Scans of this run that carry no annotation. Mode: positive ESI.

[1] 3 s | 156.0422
69.903 21
72.938 292
74.097 146
90.948 109
108.958 35
113.964 401
114.967 24
115.964 38
130.063 141
130.072 26
131.975 280
132.977 33
133.975 45
141.959 23
156.042 999

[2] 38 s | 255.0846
52.895 54
69.035 82
70.066 78
81.034 97
84.081 189
86.097 136
111.044 77
169.061 57
191.118 82
195.113 206
196.097 115
227.139 166
255.084 999

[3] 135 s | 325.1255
66.096 55
70.066 88
72.082 84
84.081 76
86.097 77
129.998 66
211.106 115
280.974 76
325.126 999

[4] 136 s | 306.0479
84.081 46
258.043 147
291.025 155
306.047 999

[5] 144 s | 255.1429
83.022 107
195.111 258
214.863 43
255.143 999

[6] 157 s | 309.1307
55.055 53
72.082 83
81.070 80
84.081 92
86.097 110
139.050 147
150.077 148
179.881 66
219.263 59
274.297 70
291.123 91
309.132 999

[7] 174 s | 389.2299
86.097 100
91.863 57
96.108 55
120.081 80
147.870 58
194.234 64
389.231 999

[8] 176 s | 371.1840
70.066 80
80.047 58
105.853 60
123.001 56
126.092 90
152.864 73
281.341 68
328.271 66
371.184 999

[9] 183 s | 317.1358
53.044 33
62.030 30
86.097 44
95.086 51
105.071 64
132.111 39
197.131 41
227.041 44
230.197 41
239.793 41
253.086 42
253.195 73
270.205 93
271.210 49
299.203 74
317.137 999

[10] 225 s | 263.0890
55.055 43
56.966 46
57.071 42
70.066 95
93.071 60
95.086 36
96.081 56
105.070 45
107.086 57
116.153 36
121.102 51
126.091 42
133.102 60
157.904 50
160.121 48
171.117 52
203.107 127
216.182 96
217.121 73
217.159 80
226.263 47
232.120 114
241.127 78
245.118 71
245.154 49
255.942 45
263.089 999

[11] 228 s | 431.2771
70.066 65
81.071 61
93.070 52
95.086 105
107.086 86
108.041 46
109.102 131
119.086 56
121.102 82
131.086 50
159.117 108
170.121 49
211.149 55
242.822 51
269.191 70
313.154 53
360.266 55
395.294 125
413.309 93
431.275 999

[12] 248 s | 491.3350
50.992 48
272.169 82
390.925 71
397.657 92
491.337 999

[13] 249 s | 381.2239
67.055 57
81.071 63
85.021 49
95.086 157
105.070 53
107.086 79
109.102 143
119.085 79
121.101 105
131.085 58
133.101 68
135.117 58
136.146 51
149.133 73
151.076 63
159.117 94
161.133 89
169.101 88
171.117 83
173.132 96
183.117 56
185.134 78
202.934 61
237.163 50
299.201 82
315.802 62
381.226 999

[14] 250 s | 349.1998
81.071 213
101.060 94
102.069 102
105.070 158
107.086 165
109.101 175
133.101 126
147.080 87
163.111 86
167.107 104
169.101 95
220.952 92
285.185 193
290.199 99
303.194 90
331.190 254
349.199 999

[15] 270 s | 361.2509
65.082 33
81.070 62
86.041 40
95.086 62
107.086 101
119.086 44
147.117 61
149.096 41
152.102 36
157.101 55
163.088 49
175.113 55
189.103 72
219.174 41
232.097 114
253.195 54
343.227 102
344.223 49
361.247 999

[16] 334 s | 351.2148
73.008 55
81.071 129
95.086 102
109.102 104
119.086 94
135.117 86
145.101 92
149.134 78
159.117 82
161.132 93
173.133 86
187.148 129
215.179 72
241.195 119
255.211 120
305.798 87
310.240 73
351.215 999

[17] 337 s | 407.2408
64.996 37
81.071 56
84.081 63
93.070 81
95.086 105
105.070 40
107.086 63
109.101 61
119.086 60
121.101 70
133.101 62
149.133 46
159.117 76
185.857 49
189.164 55
191.179 49
199.149 55
335.240 50
353.249 90
407.241 999

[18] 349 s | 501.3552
54.931 32
107.967 117
264.268 53
443.319 44
501.359 999

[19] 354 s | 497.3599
329.248 131
337.260 68
361.176 84
423.281 60
497.365 999

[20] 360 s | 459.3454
50.007 46
61.073 51
81.070 85
91.106 57
95.086 67
109.101 72
119.086 56
149.096 152
165.092 111
178.890 67
253.195 75
324.990 61
363.743 75
454.465 69
459.345 999

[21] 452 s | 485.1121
128.153 42
193.893 46
256.001 52
360.093 57
485.114 999

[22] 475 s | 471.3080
80.927 36
80.948 458
82.052 34
131.068 36
471.308 999

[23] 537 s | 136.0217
95.061 63
109.076 106
136.022 999

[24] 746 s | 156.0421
56.070 15
72.938 544
73.938 25
74.097 145
88.058 17
90.948 241
98.899 24
102.949 23
108.959 67
113.964 904
114.966 63
115.964 72
130.063 117
131.975 556
132.958 38
132.977 63
133.974 36
145.989 22
154.133 20
156.042 999

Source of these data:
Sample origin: Rattus norvegicus
Mass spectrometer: Q Exactive
Study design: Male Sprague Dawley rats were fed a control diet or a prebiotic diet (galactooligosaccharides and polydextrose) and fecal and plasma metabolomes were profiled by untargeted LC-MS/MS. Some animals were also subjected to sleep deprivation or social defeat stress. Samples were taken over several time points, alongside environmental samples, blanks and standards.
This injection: method: C18 reverse phase, positive mode, Q Exactive; latitude and longitude as deposited: 42.06 N, 87.67 W; time: time point 2; strain: Sprague Dawley; extract: methanol-water methanol-water (1:1); material: feces; treatment: prebiotic diet (GOS and polydextrose)
Title: ONR Primary - Stool and Plasma
Tags: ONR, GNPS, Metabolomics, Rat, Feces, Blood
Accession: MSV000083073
